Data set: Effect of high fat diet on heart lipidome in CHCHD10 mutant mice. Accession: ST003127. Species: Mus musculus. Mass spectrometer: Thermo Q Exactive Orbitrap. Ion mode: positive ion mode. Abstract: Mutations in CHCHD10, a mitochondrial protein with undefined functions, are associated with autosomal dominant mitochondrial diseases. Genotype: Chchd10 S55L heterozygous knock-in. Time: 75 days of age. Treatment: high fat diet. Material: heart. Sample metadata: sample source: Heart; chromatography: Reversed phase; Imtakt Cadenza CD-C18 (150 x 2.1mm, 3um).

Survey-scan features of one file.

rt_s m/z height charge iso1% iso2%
383 982.6824 1.4e6 1 55 -
383 1004.6637 1.4e6 1 52 -
383 971.6054 7.3e5 1 49 -
383 1019.6030 6.1e5 1 46 -
383 526.4305 5.6e5 - - -
383 629.3144 4.8e5 - - -
383 341.3043 4.7e5 - - -
383 371.1006 4.3e5 - - -
383 463.1298 4.2e5 - - -
383 653.4230 3.7e5 - - -
383 1001.6535 3.6e5 - - -
383 933.5920 3.5e5 - - -
383 677.4594 3.2e5 - - -
383 810.5983 2.8e5 - - -
384 907.5763 2.1e6 1 59 16
384 436.2811 1.5e6 1 21 -
384 313.2729 1.4e6 1 20 -
384 492.2481 1.2e6 1 17 -
384 929.5585 1.1e6 1 55 -
384 414.3567 6.3e5 - - -
384 598.3851 5.0e5 1 42 -
384 480.1569 4.7e5 - - -
384 558.3177 3.8e5 - - -
384 416.3728 2.9e5 - - -
384 950.6268 2.8e5 - - -
384 445.1197 2.5e5 - - -
385 496.3979 1.9e6 1 27 -
385 498.2557 1.4e6 1 26 -
385 512.4148 6.6e5 - - -
385 608.3904 5.1e5 1 34 -
385 951.5391 4.5e5 1 43 -
385 514.2302 3.4e5 - - -
385 786.5988 3.1e5 - - -
386 472.4004 5.8e5 1 29 -
386 614.4823 3.2e5 - - -
387 415.3883 8.3e5 1 29 -
387 408.2865 6.3e5 1 26 -
387 482.4048 4.1e5 - - -
387 372.2891 3.6e5 - - -
389 564.3650 4.3e6 1 35 6
389 940.6360 1.2e6 1 42 -
389 392.3127 9.6e5 1 17 -
389 962.6173 7.0e5 1 38 -
389 586.3471 3.5e5 1 22 -
389 984.6007 2.6e5 - - -
390 538.3492 5.6e6 1 28 -
390 531.3149 1.4e6 1 25 -
390 666.4324 1.1e6 1 35 13
390 622.4065 6.9e5 1 37 -
390 638.4377 5.5e5 1 39 -
390 560.3308 3.9e5 - - -
390 438.3782 3.9e5 1 33 63
390 547.2899 3.8e5 - - -
390 562.3475 3.7e5 1 32 -
390 593.2858 3.1e5 - - -
390 688.4139 2.9e5 1 41 -
391 973.6954 4.3e6 1 55 13
391 540.3657 1.9e6 1 32 6
391 995.6772 1.9e6 1 45 13
391 469.3409 1.4e6 1 26 -
391 346.3326 1.2e6 1 27 -
391 786.5988 9.3e5 - - -
391 1030.6801 8.6e5 1 55 19
391 478.3884 8.1e5 1 32 -
391 902.8154 7.9e5 1 39 -
391 972.6897 6.6e5 - - -
391 1017.6533 6.5e5 1 53 -
391 876.7987 5.8e5 1 63 -
391 933.5914 5.7e5 1 46 -
391 788.6131 4.9e5 - - -
391 1015.7422 4.8e5 1 62 -
391 810.5990 4.6e5 - - -
391 874.7840 4.6e5 1 52 -
391 1037.7246 4.1e5 1 50 -
391 904.8296 4.0e5 - - -
391 900.7996 3.7e5 - - -
391 498.4143 3.4e5 - - -
391 782.5690 3.2e5 - - -
391 760.5815 2.6e5 - - -
392 486.3452 4.5e6 - - -
392 525.3078 2.7e6 - - -
392 988.6321 2.4e6 1 50 15
392 336.3253 2.2e6 1 25 -
392 1008.6974 9.7e5 1 51 25
392 1010.6136 8.5e5 1 22 -
392 586.3263 7.9e5 1 25 -
392 376.3176 6.0e5 1 24 -
392 965.6451 5.4e5 - - -
392 1023.6355 5.2e5 1 75 -
392 546.3560 4.7e5 1 38 -
392 1004.6016 4.0e5 1 56 -
392 976.6419 3.7e5 - - -
392 1003.5691 3.4e5 - - -
392 392.2909 3.4e5 - - -
392 983.6860 3.3e5 - - -
392 532.3359 2.8e5 - - -
392 1032.5972 2.6e5 - - -
393 959.6063 3.3e6 1 49 16
393 510.3547 3.1e6 1 25 5
393 518.2644 2.9e6 1 24 8
393 462.2968 1.5e6 1 29 -
393 524.2715 1.2e6 1 25 -
393 981.5863 1.2e6 1 54 13
393 339.2886 1.2e6 1 26 -
393 506.3235 6.9e5 1 24 97
393 468.3888 6.4e5 - - -
393 1001.6508 4.9e5 1 50 35
393 319.2987 3.5e5 1 35 -
393 399.3938 3.4e5 1 39 -
393 997.5584 2.6e5 - - -
396 502.3255 4.8e6 1 25 6
396 518.3000 1.8e6 1 26 4
396 1109.6600 1.4e6 1 49 22
396 1087.6776 1.3e6 1 56 24
396 959.6449 3.8e5 - - -
396 648.4222 3.8e5 1 38 -
396 981.6297 3.7e5 - - -
396 959.6848 3.3e5 - - -
396 1131.6415 3.3e5 1 55 -
396 1118.5847 3.3e5 - - -
397 1080.6338 2.2e6 1 53 19
397 1102.6136 1.7e6 1 63 23
397 536.3702 1.3e6 1 31 -
397 1124.5946 5.6e5 1 56 -
397 574.3854 4.4e5 - - -
397 543.4138 3.0e5 1 23 -
398 341.3042 4.3e6 1 23 3
398 639.2877 1.2e6 1 31 13
398 565.3125 1.2e6 1 29 -
398 646.3908 7.8e5 1 30 -
398 618.3603 4.7e5 1 42 -
398 600.3493 3.7e5 - - -
398 654.2444 2.6e5 - - -
398 741.4778 2.5e5 - - -
399 714.4673 3.4e6 1 42 13
399 742.4999 1.1e6 1 47 12
399 636.4226 5.7e5 1 38 -
399 719.4223 5.1e5 1 43 -
399 661.2698 3.4e5 1 52 -
399 312.3618 3.2e5 1 17 -
399 898.1482 2.8e5 - - -
400 645.2974 1.7e6 1 32 -
400 695.3571 1.3e6 - - -
400 768.3731 6.7e5 1 40 -
400 735.3971 6.4e5 1 35 -
400 824.3876 3.6e5 1 39 -
400 597.3326 3.0e5 1 38 -
400 707.2662 2.7e5 1 37 -
401 724.4086 4.8e6 1 44 13
401 526.3131 3.9e6 1 27 -
401 681.3416 3.5e6 - - -
401 696.3798 1.9e6 - - -
401 710.3929 1.8e6 1 40 9
401 792.4096 6.3e5 1 48 -
401 581.2410 5.7e5 1 31 -
401 570.4564 4.4e5 - - -
401 424.3624 3.2e5 1 32 -
401 878.5809 3.1e5 1 63 -
401 902.8145 2.5e5 - - -
403 352.3203 2.8e6 1 25 2
403 700.3124 1.7e6 1 41 9
403 548.2947 8.4e5 1 32 -
403 335.2937 6.2e5 1 21 -
403 680.3467 5.3e5 - - -
403 374.3021 5.1e5 1 30 -
403 678.3312 4.0e5 - - -
403 397.3782 3.3e5 - - -
403 658.5086 2.9e5 - - -
405 358.3672 2.8e6 1 30 3
405 660.4225 3.8e5 1 40 -
405 709.4578 2.9e5 1 61 -
406 504.3415 9.9e5 1 28 -
406 425.2655 9.5e5 1 27 -
406 441.2395 7.6e5 1 26 -
406 528.3411 4.2e5 1 33 -
406 403.2836 3.4e5 1 25 -
406 420.3100 2.7e5 1 31 -
406 392.2828 2.6e5 1 22 -
407 532.3368 1.7e6 1 32 4
407 506.3243 1.0e6 1 23 -
407 623.3481 7.0e5 1 40 9
407 548.3119 4.1e5 1 27 -
408 324.2893 1.3e6 1 20 -
410 574.3863 4.5e5 1 28 -
412 676.4540 3.7e5 1 39 -
413 536.3708 1.2e6 1 28 5
414 650.4387 2.1e6 1 38 9
414 482.2616 1.8e6 1 25 3
414 875.5878 1.1e6 1 52 14
414 476.2540 8.3e5 1 26 -
414 897.5697 7.3e5 1 53 12
414 530.3583 7.0e5 1 26 -
414 919.5515 3.7e5 1 51 -
414 522.2502 3.1e5 1 25 -
414 672.4210 2.8e5 1 40 -
416 430.3893 2.5e6 1 27 5
416 513.3186 1.1e6 1 27 6
416 495.3080 8.7e5 1 27 -
416 535.3002 8.6e5 1 27 6
416 477.2969 4.1e5 1 29 -
